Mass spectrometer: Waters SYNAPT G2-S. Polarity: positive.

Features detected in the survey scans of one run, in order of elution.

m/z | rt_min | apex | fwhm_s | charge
572.833 | 13.19 | 1.0e3 | 17 | -
112.896 | 13.19 | 9.0e2 | 48 | -
656.791 | 13.19 | 8.1e2 | 20 | -
452.832 | 13.19 | 7.9e2 | 17 | -
384.845 | 13.19 | 7.4e2 | 20 | -
370.869 | 13.19 | 7.3e2 | 20 | -
178.123 | 13.19 | 6.4e2 | 28 | -
250.868 | 13.19 | 6.0e2 | 20 | -
479.851 | 13.19 | 5.8e2 | 25 | -
386.843 | 13.19 | 5.6e2 | 25 | -
218.921 | 13.19 | 5.6e2 | 17 | -
698.771 | 13.19 | 5.6e2 | 16 | -
305.155 | 13.19 | 5.3e2 | 25 | -
124.923 | 13.19 | 5.1e2 | 16 | -
588.806 | 13.19 | 4.9e2 | 21 | -
520.819 | 13.19 | 4.8e2 | 56 | -
751.797 | 13.19 | 4.6e2 | 17 | -
342.863 | 13.19 | 4.4e2 | 36 | -
354.894 | 13.19 | 4.3e2 | 25 | -
630.792 | 13.19 | 4.2e2 | 13 | -
343.173 | 13.19 | 4.1e2 | 28 | -
834.748 | 13.19 | 4.0e2 | 25 | -
327.903 | 13.19 | 4.0e2 | 28 | -
114.894 | 13.19 | 3.9e2 | 112 | -
719.517 | 13.19 | 3.2e2 | 28 | -
454.829 | 13.19 | 3.1e2 | 28 | -
221.164 | 13.19 | 2.4e2 | 40 | -
122.925 | 13.27 | 3.0e3 | 17 | -
394.874 | 13.27 | 2.9e3 | 17 | -
105.955 | 13.27 | 2.4e3 | 53 | -
802.796 | 13.27 | 2.2e3 | 20 | -
436.859 | 13.27 | 1.6e3 | 17 | -
530.848 | 13.27 | 1.6e3 | 12 | -
213.111 | 13.27 | 1.5e3 | 157 | -
146.981 | 13.27 | 1.5e3 | 33 | -
165.114 | 13.27 | 1.4e3 | 24 | -
274.874 | 13.27 | 1.2e3 | 17 | -
148.088 | 13.27 | 1.1e3 | 244 | -
410.848 | 13.27 | 1.1e3 | 12 | -
463.877 | 13.27 | 1.0e3 | 17 | -
504.844 | 13.27 | 1.0e3 | 20 | -
260.898 | 13.27 | 9.7e2 | 20 | -
792.765 | 13.27 | 9.6e2 | 20 | -
478.836 | 13.27 | 8.9e2 | 17 | -
190.912 | 13.27 | 8.4e2 | 32 | -
682.798 | 13.27 | 8.4e2 | 12 | -
438.857 | 13.27 | 7.1e2 | 28 | -
614.810 | 13.27 | 6.5e2 | 20 | -
107.968 | 13.27 | 6.3e2 | 37 | -
134.072 | 13.27 | 5.4e2 | 60 | -
303.105 | 13.27 | 4.9e2 | 193 | -
726.779 | 13.27 | 4.7e2 | 17 | -
252.876 | 13.27 | 3.7e2 | 56 | -
190.110 | 13.27 | 3.6e2 | 40 | -
817.674 | 13.27 | 3.4e2 | 32 | -
672.766 | 13.27 | 3.2e2 | 64 | -
286.951 | 13.27 | 3.0e2 | 72 | -
300.885 | 13.27 | 3.0e2 | 40 | -
247.167 | 13.33 | 2.0e3 | 25 | -
189.114 | 13.33 | 8.8e2 | 37 | -
290.074 | 13.33 | 5.8e2 | 68 | -
120.081 | 13.33 | 2.8e2 | 107 | -
247.170 | 13.38 | 5.4e2 | 37 | -
109.970 | 13.46 | 1.6e3 | 16 | -
156.891 | 13.46 | 1.4e3 | 16 | -
138.972 | 13.46 | 1.4e3 | 13 | -
133.064 | 13.46 | 1.0e3 | 23 | -
132.956 | 13.46 | 8.7e2 | 21 | -
134.954 | 13.46 | 5.9e2 | 21 | -
108.962 | 13.52 | 2.2e3 | 24 | -
184.886 | 13.52 | 2.2e3 | 16 | -
197.917 | 13.52 | 1.3e3 | 21 | -
241.884 | 13.52 | 1.3e3 | 16 | -
213.889 | 13.52 | 1.3e3 | 12 | -
185.884 | 13.52 | 3.7e2 | 55 | -
105.964 | 13.60 | 5.6e2 | 33 | -
107.961 | 13.60 | 4.1e2 | 28 | -
230.890 | 13.66 | 1.3e3 | 31 | -
115.979 | 13.66 | 6.2e2 | 24 | -
329.848 | 13.66 | 4.1e2 | 55 | -
134.942 | 13.66 | 3.5e2 | 44 | -
151.948 | 13.66 | 3.4e2 | 44 | -
202.896 | 13.66 | 2.4e2 | 44 | -
146.952 | 13.66 | 2.0e2 | 28 | -
149.954 | 13.73 | 8.2e2 | 28 | -
192.922 | 13.73 | 5.7e2 | 28 | -
145.930 | 13.73 | 4.5e2 | 36 | -
258.864 | 13.73 | 3.0e2 | 28 | -
137.948 | 13.73 | 2.4e2 | 28 | -
112.979 | 13.73 | 2.2e2 | 36 | -
142.967 | 13.79 | 2.9e3 | 47 | 1
111.969 | 13.79 | 1.5e3 | 44 | -
201.888 | 13.79 | 1.3e3 | 43 | -
101.940 | 13.79 | 1.1e3 | 75 | -
258.887 | 13.79 | 8.3e2 | 32 | -
219.898 | 13.79 | 7.3e2 | 59 | -
217.860 | 13.79 | 5.1e2 | 41 | -
295.837 | 13.79 | 4.6e2 | 47 | -
124.977 | 13.79 | 4.4e2 | 36 | -
361.819 | 13.79 | 3.9e2 | 36 | -
160.962 | 13.79 | 3.5e2 | 28 | -
278.343 | 13.79 | 3.1e2 | 35 | -
128.951 | 13.79 | 3.0e2 | 51 | -
154.991 | 13.79 | 2.5e2 | 31 | -
127.458 | 13.79 | 2.5e2 | 28 | -
155.962 | 13.79 | 2.4e2 | 39 | -
140.971 | 13.79 | 2.3e2 | 36 | -
196.887 | 13.79 | 2.2e2 | 39 | -
158.962 | 13.85 | 2.9e3 | 55 | -
114.972 | 13.85 | 2.4e3 | 67 | -
131.951 | 13.85 | 1.8e3 | 39 | -
262.857 | 13.85 | 1.6e3 | 32 | -
275.889 | 13.85 | 1.3e3 | 47 | -
234.863 | 13.85 | 1.2e3 | 47 | -
135.993 | 13.85 | 1.1e3 | 44 | -
237.937 | 13.85 | 1.0e3 | 20 | -
303.885 | 13.85 | 9.3e2 | 36 | -
188.938 | 13.85 | 8.9e2 | 59 | -
172.862 | 13.85 | 7.7e2 | 36 | -
240.391 | 13.85 | 5.8e2 | 31 | -
136.463 | 13.85 | 4.7e2 | 32 | -
196.410 | 13.85 | 4.5e2 | 20 | -
325.870 | 13.85 | 4.0e2 | 39 | -
375.853 | 13.85 | 4.0e2 | 67 | -
445.804 | 13.85 | 4.0e2 | 31 | -
139.964 | 13.85 | 3.8e2 | 55 | -
127.974 | 13.85 | 3.6e2 | 39 | -
110.961 | 13.85 | 3.4e2 | 55 | -
297.875 | 13.85 | 3.1e2 | 63 | -
293.855 | 13.85 | 3.0e2 | 36 | -
162.938 | 13.85 | 2.9e2 | 16 | -
334.825 | 13.85 | 2.9e2 | 47 | -
226.394 | 13.85 | 2.8e2 | 55 | -
408.786 | 13.85 | 2.5e2 | 23 | -
261.909 | 13.85 | 2.4e2 | 28 | -
155.957 | 13.85 | 2.4e2 | 23 | -
246.861 | 13.85 | 2.4e2 | 39 | -
295.868 | 13.85 | 2.0e2 | 16 | -
124.956 | 13.93 | 1.2e3 | 55 | -
191.932 | 13.93 | 9.9e2 | 39 | -
411.756 | 13.93 | 9.4e2 | 39 | 1
192.932 | 13.93 | 8.7e2 | 43 | -
218.867 | 13.93 | 7.4e2 | 47 | -
100.933 | 13.93 | 5.5e2 | 20 | -
114.964 | 13.93 | 5.4e2 | 59 | -
219.930 | 13.93 | 5.3e2 | 51 | -
206.949 | 13.93 | 5.0e2 | 47 | -
131.968 | 13.93 | 4.2e2 | 39 | -
285.881 | 13.93 | 3.7e2 | 20 | -
185.893 | 13.93 | 3.6e2 | 44 | -
179.937 | 13.93 | 3.0e2 | 32 | -
171.419 | 13.93 | 2.6e2 | 31 | -
342.186 | 13.93 | 2.2e2 | 43 | -
276.878 | 13.93 | 2.0e2 | 35 | -
201.403 | 13.93 | 1.9e2 | 28 | -
131.975 | 13.93 | 1.9e2 | 55 | -
186.956 | 13.93 | 1.8e2 | 47 | -
348.887 | 13.98 | 7.1e2 | 31 | -
177.902 | 13.98 | 6.3e2 | 55 | -
276.884 | 13.98 | 5.7e2 | 67 | -
187.404 | 13.98 | 2.5e2 | 31 | -
242.893 | 13.98 | 2.4e2 | 28 | -
169.956 | 13.98 | 2.4e2 | 24 | -
205.912 | 13.98 | 2.4e2 | 43 | -
272.851 | 13.98 | 2.1e2 | 39 | -
464.741 | 13.98 | 2.1e2 | 20 | -
174.877 | 13.98 | 1.9e2 | 28 | -
277.887 | 13.98 | 1.9e2 | 59 | -
251.908 | 14.06 | 5.4e2 | 39 | -
263.872 | 14.06 | 5.4e2 | 28 | -
280.868 | 14.06 | 4.8e2 | 28 | -
211.929 | 14.06 | 4.7e2 | 47 | -
368.827 | 14.06 | 3.5e2 | 31 | -
248.905 | 14.06 | 3.5e2 | 31 | -
169.911 | 14.06 | 3.0e2 | 31 | -
260.863 | 14.06 | 2.8e2 | 44 | -
168.926 | 14.06 | 2.5e2 | 23 | -
259.890 | 14.06 | 2.3e2 | 23 | -
207.945 | 14.06 | 2.0e2 | 59 | -
326.869 | 14.06 | 2.0e2 | 32 | -
210.942 | 14.12 | 5.5e2 | 59 | -
288.922 | 14.12 | 3.1e2 | 39 | -
305.862 | 14.12 | 2.7e2 | 24 | -
229.882 | 14.12 | 2.4e2 | 52 | -
229.899 | 14.12 | 1.6e2 | 28 | -
289.905 | 14.12 | 1.4e2 | 44 | -
210.934 | 14.20 | 3.6e2 | 36 | -
335.862 | 14.20 | 3.0e2 | 67 | -
169.915 | 14.20 | 2.1e2 | 23 | -
132.904 | 14.20 | 1.6e2 | 23 | -
417.808 | 14.20 | 1.6e2 | 31 | -
220.925 | 14.20 | 1.5e2 | 20 | -
369.831 | 14.25 | 2.6e2 | 20 | -
386.833 | 14.25 | 2.4e2 | 28 | -
309.847 | 14.25 | 2.3e2 | 31 | -
136.922 | 14.25 | 2.1e2 | 47 | -
197.902 | 14.25 | 2.1e2 | 39 | -
413.762 | 14.25 | 1.7e2 | 28 | -
341.030 | 14.25 | 1.5e2 | 39 | -
201.865 | 14.31 | 2.5e2 | 60 | -
177.127 | 14.31 | 2.0e2 | 23 | -
224.028 | 14.31 | 1.7e2 | 43 | -
145.979 | 14.31 | 1.2e2 | 23 | -
412.762 | 14.39 | 2.7e2 | 52 | -
257.882 | 14.39 | 1.8e2 | 39 | -
379.785 | 14.39 | 1.7e2 | 20 | -
412.800 | 14.39 | 1.2e2 | 28 | -
379.828 | 14.44 | 1.5e2 | 23 | -
302.820 | 14.44 | 1.4e2 | 20 | -
280.869 | 14.52 | 3.0e2 | 20 | -
194.938 | 14.58 | 3.9e2 | 44 | -
219.936 | 14.66 | 2.0e2 | 31 | -
167.085 | 14.71 | 1.4e2 | 23 | -
